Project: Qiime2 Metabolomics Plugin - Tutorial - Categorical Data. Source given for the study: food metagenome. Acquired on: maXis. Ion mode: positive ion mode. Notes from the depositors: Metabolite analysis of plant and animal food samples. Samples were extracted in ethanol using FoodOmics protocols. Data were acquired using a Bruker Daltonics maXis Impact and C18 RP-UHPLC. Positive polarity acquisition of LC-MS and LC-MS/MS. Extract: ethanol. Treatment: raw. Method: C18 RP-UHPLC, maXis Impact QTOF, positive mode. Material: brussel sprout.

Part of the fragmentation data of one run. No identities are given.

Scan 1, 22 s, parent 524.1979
mz_array = [182.081,165.055,136.075,123.044,183.084,166.057,137.079,147.043,119.050,365.103,245.049,148.042]
intensity_array = [999,893,752,121,106,96,89,83,34,29,29,21]

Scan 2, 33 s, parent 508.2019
mz_array = [166.086,120.081,167.089,121.084,149.060,131.050]
intensity_array = [999,867,119,90,72,39]

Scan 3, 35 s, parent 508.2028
mz_array = [166.086,120.081,121.084,167.090,149.058,163.036,245.049,131.049,127.043]
intensity_array = [999,899,127,106,93,31,28,28,25]

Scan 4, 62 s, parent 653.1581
mz_array = [188.071,207.059,205.097,130.064,189.073,208.061,146.059,206.100,174.038,131.069,209.054,190.058,159.093,144.081,369.111]
intensity_array = [999,813,481,349,122,99,62,52,39,34,33,30,29,24,23]

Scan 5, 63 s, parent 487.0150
mz_array = [130.065,342.971,131.068,360.985,177.004,391.095,289.049,332.963,158.996,350.972,316.984,264.055,307.060,231.045,246.043,98.977,174.975,271.038]
intensity_array = [999,216,160,152,139,123,120,120,98,78,73,70,68,66,66,62,62,56]

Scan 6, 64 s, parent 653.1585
mz_array = [188.071,207.059,205.097,130.065,189.074,208.061,146.059,131.068,206.102,174.037,144.080,159.091,209.055,190.056,369.111]
intensity_array = [999,827,451,346,134,104,54,52,48,45,37,37,36,33,28]

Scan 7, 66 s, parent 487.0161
mz_array = [130.065,391.092,360.982,342.973,316.985,289.049,332.964,158.995,131.069,177.008,231.043,246.044,350.980,161.029,98.976,213.034,263.017,281.029]
intensity_array = [999,235,201,198,129,128,122,107,96,81,73,72,70,67,67,59,53,52]

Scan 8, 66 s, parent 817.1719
mz_array = [207.059,208.061,130.065,209.056,369.113,174.037]
intensity_array = [999,110,105,48,43,32]

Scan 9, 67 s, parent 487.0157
mz_array = [130.065,391.093,360.981,342.973,332.962,177.006,131.070,289.049,271.041,158.998,231.045,316.985,264.052,116.986,143.020,98.975,324.962,307.059]
intensity_array = [999,221,182,150,125,108,105,104,88,87,86,83,68,67,62,59,59,58]

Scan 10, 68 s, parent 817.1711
mz_array = [207.059,130.065,208.061,369.112,174.038,209.055,190.055,145.048,189.048]
intensity_array = [999,127,120,48,40,38,31,22,20]

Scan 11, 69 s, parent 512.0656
mz_array = [130.065,316.988,161.027,131.068,301.002,143.018,158.995,489.047,391.089,162.033,230.068,177.010,318.987,221.050,428.039,302.012,257.081,282.997]
intensity_array = [999,169,153,100,93,89,89,85,68,68,67,64,55,53,51,49,45,44]

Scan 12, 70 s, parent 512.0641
mz_array = [130.065,161.029,316.985,143.018,301.006,131.069,158.995,489.050,177.007,391.083,173.028,230.067,144.021,428.034,317.989,221.056,248.077,257.077]
intensity_array = [999,213,143,123,110,91,81,79,78,63,59,59,57,57,56,54,54,47]

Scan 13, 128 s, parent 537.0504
mz_array = [207.028,208.034,175.024,157.013,351.031,331.027,413.078]
intensity_array = [999,139,122,103,44,36,30]

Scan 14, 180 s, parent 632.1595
mz_array = [162.037,145.048,163.040,85.029,127.039,486.138,164.031,97.028,324.086]
intensity_array = [999,179,107,70,66,51,40,32,22]

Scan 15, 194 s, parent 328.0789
mz_array = [328.078,130.064,199.022,131.068,190.989,208.998,208.031,172.976,182.049,146.996,130.124,217.018,210.002,103.055,154.967]
intensity_array = [999,594,245,146,80,68,64,52,51,31,29,29,26,25,23]

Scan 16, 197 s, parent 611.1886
mz_array = [130.065,306.097,131.069,307.101]
intensity_array = [999,129,106,29]

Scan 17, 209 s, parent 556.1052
mz_array = [162.037,163.040,127.039,410.091,159.029,145.049,231.050,164.033,109.028,147.025,105.018]
intensity_array = [999,111,107,92,86,62,50,38,34,23,22]

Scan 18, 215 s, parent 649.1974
mz_array = [163.039,164.043,325.094,307.082,181.052,487.137,145.052,127.040,326.097]
intensity_array = [999,143,116,109,93,47,34,32,29]

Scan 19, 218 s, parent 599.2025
mz_array = [130.064,386.101,452.133,238.070,434.126,256.082,208.062,470.141,274.093,387.105,416.112,179.048,308.091,291.067,226.070,435.118,453.136,337.105]
intensity_array = [999,832,465,404,404,355,337,279,268,253,186,175,166,125,104,101,101,90]

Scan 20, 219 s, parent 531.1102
mz_array = [207.065,162.038,175.038,147.044,208.070,169.132,127.037,286.178,130.064,197.129,172.115,145.046,207.031,163.041,369.125,85.032,176.042]
intensity_array = [999,422,218,131,95,95,90,78,69,69,54,48,48,44,41,40,35]

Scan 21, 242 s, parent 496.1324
mz_array = [221.005,130.065,199.071,292.042,367.074,145.061,222.008,223.001,135.004,131.069,204.043,117.978,174.999,162.022,202.995,245.058,257.077,153.065]
intensity_array = [999,705,164,112,104,97,94,93,87,68,59,55,49,42,37,33,29,29]

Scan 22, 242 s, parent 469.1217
mz_array = [130.064,211.020,107.994,265.033,131.068,340.063,162.036,201.998,213.019,343.236,323.035,169.135,341.064]
intensity_array = [999,209,149,125,119,97,35,33,32,29,22,21,20]

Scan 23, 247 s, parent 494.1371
mz_array = [332.084,130.064,221.005,333.090,334.080,259.120,187.031,494.143,131.039,331.082,162.020]
intensity_array = [999,288,271,217,74,53,48,39,36,36,36]

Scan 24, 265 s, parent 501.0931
mz_array = [130.065,242.992,139.965,372.033,131.068,297.003,244.991,131.046,105.979,243.995,141.961,355.008,233.970,205.978,162.021,374.030]
intensity_array = [999,246,186,135,112,94,43,38,35,33,26,25,25,23,23,21]

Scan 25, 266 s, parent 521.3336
mz_array = [136.075,249.160,277.155,86.097,245.186,199.179,250.165,137.078,278.159,246.189,227.176,87.101,200.182,130.067,119.047]
intensity_array = [999,730,300,255,172,125,111,99,57,45,39,36,24,24,23]

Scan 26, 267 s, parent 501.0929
mz_array = [130.065,242.992,139.966,297.003,372.031,131.068,220.067,177.052,205.975,244.989,105.978,243.997,133.087,131.042,207.059,173.090,373.036,233.965]
intensity_array = [999,240,218,118,117,72,39,37,37,36,34,33,32,32,31,27,27,26]

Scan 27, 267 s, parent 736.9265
mz_array = [569.340,682.423,200.103,207.063,203.106,185.091,402.198,175.108,256.128,570.341,291.168,683.421,130.086,565.262,678.344,274.144,255.148,301.151]
intensity_array = [999,663,354,350,335,330,265,248,248,238,215,198,172,162,138,134,122,120]

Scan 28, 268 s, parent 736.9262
mz_array = [569.340,682.424,207.065,256.130,402.201,570.341,203.103,200.101,185.093,683.428,175.109,255.148,565.262,359.203,272.171,678.343,101.071,277.155]
intensity_array = [999,571,434,311,289,284,262,252,245,229,211,176,161,152,149,141,141,140]

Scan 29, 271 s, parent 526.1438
mz_array = [160.076,145.053,161.079,117.057,128.050,207.068,146.057,129.056]
intensity_array = [999,179,122,49,46,43,29,24]

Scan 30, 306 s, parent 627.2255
mz_array = [624.034,625.037,462.148,542.010,345.092,623.038,622.030,344.085,624.197,130.067,346.082,201.051,625.203,623.951,478.994,259.123]
intensity_array = [999,183,178,150,107,92,75,61,52,52,47,44,40,39,34,33]
